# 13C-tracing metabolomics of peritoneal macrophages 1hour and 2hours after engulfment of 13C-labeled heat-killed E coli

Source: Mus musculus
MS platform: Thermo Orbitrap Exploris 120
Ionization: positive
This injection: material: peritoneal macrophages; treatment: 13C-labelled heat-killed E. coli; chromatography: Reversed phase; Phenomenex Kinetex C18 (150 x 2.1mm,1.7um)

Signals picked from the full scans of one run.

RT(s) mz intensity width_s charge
62 90.526 1.8e6 1 -
63 98.512 6.1e6 1 -
63 89.507 3.5e6 1 -
63 89.507 3.4e6 2 -
63 84.081 1.7e6 3 -
64 89.507 3.7e6 2 -
64 111.020 1.2e6 6 -
65 98.512 5.9e6 2 -
65 110.020 1.8e6 4 -
66 90.526 2.1e6 5 -
66 99.512 1.6e6 8 -
66 89.507 3.6e6 1 -
66 84.081 1.8e6 4 -
67 89.507 3.5e6 3 -
67 90.526 1.9e6 1 -
67 84.081 1.8e6 2 -
68 89.507 3.4e6 3 -
68 98.512 5.9e6 4 -
69 90.526 2.0e6 3 -
70 98.512 6.1e6 1 -
70 89.507 3.5e6 2 -
71 90.526 2.0e6 4 -
71 110.020 1.6e6 2 -
72 89.507 3.4e6 2 -
72 90.526 1.9e6 1 -
73 98.512 6.1e6 2 -
74 110.020 1.5e6 2 -
74 89.507 3.5e6 1 -
74 90.526 2.0e6 1 -
74 98.512 5.6e6 1 -
74 89.507 3.2e6 1 -
76 89.507 3.5e6 1 -
77 99.512 1.5e6 5 -
79 98.512 5.6e6 1 -
79 90.526 2.0e6 3 -
79 98.512 5.8e6 1 -
80 166.086 2.1e6 17 -
80 98.512 5.9e6 2 -
80 158.961 2.1e6 21 1
81 89.507 3.4e6 6 -
81 99.512 1.5e6 3 -
81 98.512 5.9e6 3 -
81 110.020 1.5e6 2 -
82 84.081 1.7e6 14 -
82 99.512 1.4e6 4 -
83 110.020 1.5e6 2 -
83 90.526 2.0e6 4 -
83 89.507 3.2e6 2 -
84 158.961 2.0e6 18 -
84 98.512 5.7e6 2 -
84 89.507 3.3e6 4 -
86 98.512 5.6e6 1 -
87 99.512 1.4e6 4 -
87 89.507 3.1e6 5 -
87 90.526 1.9e6 4 -
88 98.512 5.5e6 1 -
89 98.512 5.4e6 2 -
90 110.020 1.3e6 1 -
91 98.512 5.1e6 1 -
91 98.512 5.0e6 1 -
91 89.507 2.9e6 1 -
91 90.526 1.8e6 1 -
91 99.512 1.3e6 1 -
93 98.512 4.9e6 1 -
93 99.512 1.3e6 1 -
93 98.512 4.8e6 2 -
93 98.512 4.8e6 1 -
93 99.512 1.3e6 3 -
94 98.512 4.9e6 3 -
94 89.507 2.7e6 1 -
94 90.526 1.8e6 2 -
96 99.512 1.3e6 1 -
97 99.512 1.3e6 5 -
98 89.507 2.7e6 1 -
99 90.526 1.5e6 12 -
100 98.512 5.1e6 3 -
101 98.512 5.3e6 2 -
101 89.507 2.9e6 1 -
101 89.507 3.0e6 1 -
101 110.020 2.1e6 5 -
101 111.020 1.3e6 9 -
102 98.512 5.5e6 1 -
102 111.020 1.4e6 1 -
102 89.507 3.3e6 1 -
102 110.020 2.3e6 1 -
103 98.512 6.0e6 2 -
103 205.097 1.6e6 1 1
103 99.512 1.2e6 2 -
103 188.071 1.1e6 1 1
104 98.512 6.5e6 2 -
104 508.026 1.9e6 1 -
104 507.775 1.9e6 1 2
104 231.170 1.6e6 1 1
104 89.507 3.7e6 2 -
104 110.020 3.3e6 1 -
106 89.507 4.7e6 1 -
106 357.215 1.3e6 1 2
106 279.170 2.1e6 2 1
106 114.092 1.7e6 2 1
106 99.512 1.5e6 1 -
107 171.138 1.1e6 2 1
107 98.512 1.1e7 3 -
107 110.020 1.0e7 2 -
107 89.507 5.7e6 3 -
107 84.081 2.1e6 6 -
108 89.507 6.2e6 1 -
109 111.020 5.4e6 2 -
109 213.142 3.1e6 2 1
109 99.512 1.9e6 13 -
109 110.020 1.1e7 1 -
109 113.964 2.7e6 10 1
109 98.512 1.2e7 3 -
110 110.020 1.3e7 1 -
110 111.020 7.1e6 3 -
110 98.512 1.1e7 4 -
110 102.034 1.4e6 11 -
111 89.507 6.7e6 3 -
111 154.990 3.2e6 11 -
111 182.985 2.5e6 12 -
112 110.020 1.5e7 3 -
112 111.020 8.1e6 2 1
112 89.507 6.5e6 2 -
112 112.018 3.3e6 6 -
113 110.522 1.4e6 11 -
113 98.512 8.4e6 2 -
113 109.101 1.6e6 2 1
114 89.507 6.1e6 2 -
114 111.020 8.9e6 3 -
115 112.018 3.6e6 4 -
115 110.020 1.3e7 4 -
116 89.507 4.4e6 3 -
116 111.020 8.8e6 3 1
117 274.274 2.8e6 2 1
117 387.274 1.2e6 2 1
117 111.020 7.9e6 1 1
117 98.512 5.3e6 5 -
117 112.018 3.4e6 6 -
119 110.020 7.3e6 2 -
120 295.227 1.9e6 2 1
120 331.248 4.2e6 2 1
120 353.230 4.7e6 2 1
121 427.267 8.4e6 2 1
121 405.285 1.3e6 2 1
123 300.290 2.8e6 2 1
123 163.112 2.2e6 2 1
124 279.093 1.3e6 2 1
124 353.230 9.4e6 2 1
124 331.248 4.2e6 1 1
124 295.227 1.8e6 2 1
126 158.154 1.3e7 2 1
127 415.212 2.6e7 2 1
127 437.194 2.4e7 3 1
127 432.238 2.0e7 2 1
127 460.270 1.1e7 2 1
127 851.398 3.3e6 2 1
127 453.168 2.1e6 3 1
127 846.443 1.7e6 1 1
127 483.249 1.2e6 2 1
128 400.342 8.3e6 2 1
129 179.107 1.8e6 2 1
130 402.358 1.5e6 2 1
130 426.358 3.5e6 2 1
130 83.061 2.2e6 1 -
130 124.087 2.1e6 2 -
130 113.071 1.8e6 1 -
130 408.293 2.5e6 2 1
131 640.463 1.2e6 2 1
131 596.437 1.1e6 2 1
131 552.411 1.1e6 2 1
133 544.340 1.2e6 4 1
133 195.102 9.5e6 1 1
133 167.070 2.2e6 1 1
134 326.378 8.8e6 2 1
136 113.071 1.3e6 5 -
137 110.020 2.3e6 10 -
137 810.601 1.3e6 44 -
138 85.076 3.9e6 5 -
138 83.061 3.2e6 5 -
138 128.118 1.2e6 5 -
138 377.266 1.1e6 2 1
140 428.373 1.9e6 3 1
140 111.020 2.9e6 3 -
140 85.076 4.8e6 2 1
140 83.061 4.1e6 2 1
140 124.087 3.8e6 1 1
140 113.071 2.4e6 1 -
140 99.056 2.1e6 1 -
140 399.251 1.6e6 2 1
140 87.092 1.6e6 1 -
140 128.118 1.5e6 1 -
140 126.103 1.5e6 1 -
140 306.264 1.4e6 2 1
140 97.076 1.2e6 1 -
142 102.128 1.3e6 14 -
143 782.570 1.1e7 29 1
144 111.020 2.6e6 5 -
144 338.342 1.6e6 3 1
145 804.552 3.8e6 26 1
146 83.061 3.0e6 5 -
146 124.087 2.5e6 3 -
